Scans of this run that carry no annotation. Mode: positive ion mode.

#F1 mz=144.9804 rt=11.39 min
121.964 100
144.979 32
131.960 28

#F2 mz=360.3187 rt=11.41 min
338.343 100
360.319 66
339.348 14
81.066 10
321.307 8
205.204 7
83.085 6
340.341 6
111.075 5
184.887 5
80.945 5
342.171 5
98.915 5
310.158 5
191.190 4
226.211 4
170.155 4
339.384 4

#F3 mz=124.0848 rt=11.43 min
124.085 100
116.971 5
115.961 4

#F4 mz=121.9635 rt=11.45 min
121.964 100
105.036 9
78.982 7

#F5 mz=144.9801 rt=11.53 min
121.964 100
144.980 52
131.959 33
122.967 12
123.965 7

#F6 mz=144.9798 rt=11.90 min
121.963 100
144.980 16
131.958 13
123.963 12

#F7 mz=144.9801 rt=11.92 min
121.964 100
144.980 37
131.961 16
123.964 6

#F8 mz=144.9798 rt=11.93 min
121.963 100
144.981 41
131.960 21
123.964 7

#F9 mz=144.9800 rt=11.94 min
121.963 100
144.980 38
131.960 16

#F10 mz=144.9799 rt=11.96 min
121.964 100
144.980 27
131.960 18
123.965 6

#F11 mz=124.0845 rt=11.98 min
124.085 100
121.965 2

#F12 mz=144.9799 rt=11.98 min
121.964 100
144.979 22
131.958 16
123.964 4

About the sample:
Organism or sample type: Citrus sinensis
Instrument: maXis 4G
Preparation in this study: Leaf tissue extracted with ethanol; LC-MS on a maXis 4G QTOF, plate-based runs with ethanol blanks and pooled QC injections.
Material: leaf
Extract: ethanol
Strain: Valencia orange
Title: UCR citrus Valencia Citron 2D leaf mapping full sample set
